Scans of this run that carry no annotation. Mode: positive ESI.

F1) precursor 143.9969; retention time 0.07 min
56.965 0.03
78.997 0.03
79.018 0.10
84.960 1.00
88.023 0.05
97.008 0.11
102.013 0.03
102.970 0.17
104.009 0.02
120.024 0.37
120.981 0.04
121.966 0.03
122.019 0.59

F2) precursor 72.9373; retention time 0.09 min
55.055 1.00
55.935 0.10
56.058 0.06
57.058 0.26
72.937 0.64

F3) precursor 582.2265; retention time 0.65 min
62.982 0.08
134.019 0.06
159.050 0.05
164.931 0.07
166.035 0.04
194.090 0.05
199.045 0.06
199.058 0.04
200.041 0.26
210.025 0.21
210.050 0.04
216.072 0.95
217.075 0.04
236.041 0.16
252.108 0.07
262.153 0.18
271.078 0.17
278.088 0.08
307.174 0.07
312.136 0.04
329.155 0.12
366.188 0.05
386.179 0.05
399.212 0.37
400.215 0.05
423.211 0.04
427.207 0.05
444.233 0.23
445.236 0.03
466.215 0.19
467.199 1.00
468.202 0.12
492.231 0.28
538.238 0.05
564.210 0.06
582.226 0.54

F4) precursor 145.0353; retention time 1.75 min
57.034 0.03
71.049 0.04
84.960 0.16
97.008 0.06
102.970 0.03
104.008 0.03
118.065 0.05
121.966 0.05
122.019 1.00
145.035 0.04

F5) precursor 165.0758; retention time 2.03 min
84.960 1.00
102.970 0.19
120.081 0.39
120.981 0.05
125.986 0.04
142.967 0.14
143.997 0.06

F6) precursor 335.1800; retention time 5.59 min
65.055 0.02
92.114 0.03
222.055 0.03
227.781 0.03
317.259 0.03
335.182 1.00

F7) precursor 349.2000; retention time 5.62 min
53.978 0.02
70.065 0.03
124.924 0.02
139.020 0.02
306.242 0.04
330.204 0.03
331.190 0.04
332.189 0.03
332.258 0.05
349.196 1.00

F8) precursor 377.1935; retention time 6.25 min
129.044 0.03
243.735 0.02
369.827 0.03
377.192 1.00

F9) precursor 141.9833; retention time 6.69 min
56.965 0.08
59.931 0.02
70.013 0.19
79.018 1.00
88.023 0.47
102.034 0.03
118.967 0.14

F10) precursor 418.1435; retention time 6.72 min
119.085 0.09
120.089 0.05
198.007 0.07
215.012 0.03
216.018 0.16
377.117 0.28
395.128 1.00
396.130 0.10
413.140 0.02
418.143 0.10

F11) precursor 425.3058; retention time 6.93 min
55.921 0.06
57.005 0.06
67.054 0.07
69.070 0.10
75.955 0.05
80.948 0.06
81.070 0.36
95.086 0.12
99.081 0.46
101.060 0.06
107.086 0.08
109.101 1.00
121.101 0.11
131.086 0.07
137.096 0.27
155.106 0.61
157.101 0.28
159.117 0.10
163.206 0.07
171.117 0.08
182.110 0.07
183.117 0.08
185.133 0.06
195.117 0.11
197.133 0.15
203.142 0.09
211.147 0.11
225.166 0.07
251.180 0.26
253.195 0.30
269.190 0.09
343.129 0.06
367.245 0.11
407.296 0.39

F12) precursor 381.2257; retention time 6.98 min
89.094 0.63
119.086 0.71
150.132 0.65
335.182 1.00

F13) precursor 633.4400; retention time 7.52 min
89.060 0.09
93.125 0.04
100.963 0.04
133.086 0.06
136.079 0.04
174.989 0.05
185.012 0.04
315.191 0.29
319.195 0.05
335.189 1.00
336.192 0.25
337.204 0.08
341.206 0.24
353.200 0.59
354.204 0.09
355.211 0.05
376.215 0.07
456.181 0.04

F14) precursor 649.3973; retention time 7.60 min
87.044 0.03
169.051 0.03
174.990 0.04
189.006 0.10
199.027 0.04
203.021 0.05
243.089 0.03
335.190 0.23
336.195 0.08
351.160 0.11
352.166 0.11
353.162 1.00
353.201 0.15
354.165 0.09
354.205 0.05

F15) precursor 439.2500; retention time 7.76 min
131.000 0.10
157.016 0.07
158.995 0.09
170.995 0.23
173.011 0.11
174.990 0.35
177.006 0.08
181.052 0.08
185.011 0.24
187.026 0.08
189.006 0.94
191.001 0.14
199.026 0.25
201.042 0.48
203.021 0.27
203.038 0.13
213.042 0.10
217.037 0.12
229.037 0.14
243.052 0.09
257.068 0.14
271.084 0.13
275.078 0.48
277.074 0.09
285.099 1.00
286.105 0.08
299.115 0.14
337.166 0.11
338.185 0.16
339.183 0.33
355.178 0.40
356.194 0.13
357.191 0.15
373.188 0.29
375.188 0.11
396.205 0.09

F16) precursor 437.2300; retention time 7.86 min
116.984 0.05
131.000 0.05
145.016 0.07
157.016 0.03
158.995 0.04
170.995 0.04
171.031 0.05
173.011 0.06
174.990 0.10
177.006 0.05
185.011 0.06
185.047 0.09
187.026 0.12
189.005 0.14
189.042 0.05
199.026 0.13
199.063 0.06
201.042 0.10
203.021 0.11
213.042 0.05
213.078 0.04
215.057 0.05
217.037 0.08
227.058 0.04
229.073 0.15
231.088 0.04
243.089 0.10
257.105 0.04
285.099 0.04
299.114 0.05
355.177 0.22
372.191 0.03
373.188 1.00
374.192 0.10
391.199 0.04
396.204 0.13

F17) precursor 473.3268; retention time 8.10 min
90.977 0.04
107.085 0.02
116.070 0.03
121.102 0.02
123.044 1.00
124.047 0.02
179.144 0.03
184.048 0.02
223.199 0.02
313.094 0.02
333.280 0.02
349.273 0.04
351.289 0.43
357.789 0.02
405.890 0.02
473.326 0.22

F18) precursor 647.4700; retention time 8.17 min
70.065 1.00
116.071 0.03
183.149 0.42
211.144 0.03
419.327 0.11
420.330 0.03

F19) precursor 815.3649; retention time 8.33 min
60.081 0.02
86.097 0.10
125.000 0.03
184.073 1.00
185.961 0.03
226.851 0.03
252.865 0.09
270.875 0.05
305.156 0.03
323.167 0.04
338.902 0.04
343.195 0.19
375.182 0.27
376.186 0.04
473.084 0.03
491.098 0.03
503.086 0.02
507.085 0.03
521.108 0.04
605.527 0.02

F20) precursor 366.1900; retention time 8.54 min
69.070 0.03
81.070 0.03
131.000 0.14
140.985 0.03
143.000 0.09
145.015 0.03
153.021 0.08
156.979 0.04
157.016 0.09
167.037 0.07
170.995 0.27
171.032 0.04
174.990 0.37
181.052 0.18
184.889 0.04
185.011 0.52
189.006 1.00
195.068 0.12
199.026 0.26
203.021 0.46
209.084 0.08
212.022 0.07
213.043 0.12
217.038 0.09
223.100 0.07
225.042 0.03
226.037 0.07
227.058 0.07
241.073 0.04
283.119 0.03
321.136 0.03
323.151 0.22
325.167 0.42
326.170 0.04
343.179 0.09
366.195 0.06

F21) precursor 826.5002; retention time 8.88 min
62.982 0.05
88.997 0.38
162.907 0.10
329.243 1.00
330.243 0.09
429.168 0.05
432.191 0.23
446.171 0.06
450.200 0.07
476.217 0.05
826.501 0.11

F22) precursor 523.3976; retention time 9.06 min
57.070 0.05
71.086 0.05
80.948 0.04
95.086 0.07
109.101 0.06
205.987 0.08
300.933 0.04
310.211 0.04
357.077 0.04
523.398 1.00

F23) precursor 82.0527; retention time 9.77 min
54.034 0.80
55.055 0.23
65.953 0.10
67.029 1.00
82.053 0.95

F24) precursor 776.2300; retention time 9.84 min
57.070 0.03
71.086 0.03
73.047 0.48
91.057 1.00
93.037 0.02
95.086 0.02
114.073 0.09
149.045 0.14
167.056 0.31
223.064 0.31
224.064 0.02
225.043 0.23
227.022 0.03
239.095 0.05
268.978 0.09
281.051 0.10
285.009 0.53
286.009 0.03
297.082 0.12
299.061 0.79
300.061 0.12
303.019 0.03
341.017 0.02
344.978 0.02
355.070 0.93
356.071 0.11
359.029 0.47
360.030 0.03
371.102 0.24
372.101 0.02
373.080 0.09
429.089 0.15

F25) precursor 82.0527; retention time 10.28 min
54.034 1.00
67.030 0.36
82.053 0.48

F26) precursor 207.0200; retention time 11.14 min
115.964 1.00
116.972 0.04
133.975 0.34
156.991 0.10
165.114 0.06
165.991 0.07
184.002 0.11
207.017 0.03

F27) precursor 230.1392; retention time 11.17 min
63.010 0.05
100.930 0.05
120.956 0.07
138.818 0.06
148.087 0.13
165.963 0.23
189.113 0.11
189.231 0.07
230.142 1.00

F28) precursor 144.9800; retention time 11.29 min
62.929 0.16
103.956 0.11
120.965 0.03
121.966 1.00
144.982 0.13

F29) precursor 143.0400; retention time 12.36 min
56.965 0.07
60.958 0.02
70.013 0.13
78.997 0.04
79.018 0.77
84.960 1.00
88.023 0.35
97.008 0.17
97.028 0.02
102.013 0.08
102.970 0.19
118.968 0.03
120.024 0.91
120.981 0.07
125.986 0.02

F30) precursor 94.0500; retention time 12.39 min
53.039 0.05
62.024 0.06
67.055 0.08
71.029 1.00
72.028 0.06
80.035 0.21
91.054 0.02

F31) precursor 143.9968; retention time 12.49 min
56.965 0.04
70.013 0.05
78.997 0.02
79.018 0.29
84.960 1.00
88.023 0.13
97.008 0.10
102.013 0.02
102.970 0.18
120.024 0.33
120.981 0.06
121.966 0.03
122.019 0.49
125.986 0.02

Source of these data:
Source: Escherichia coli
Acquired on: Q Exactive
Study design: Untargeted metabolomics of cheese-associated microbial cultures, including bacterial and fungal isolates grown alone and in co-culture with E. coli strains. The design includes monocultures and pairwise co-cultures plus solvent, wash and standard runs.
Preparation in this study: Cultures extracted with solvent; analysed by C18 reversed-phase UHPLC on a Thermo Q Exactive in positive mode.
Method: C18 RP-UHPLC positive, Q Exactive
Title: cheese cultures - Jan 2018
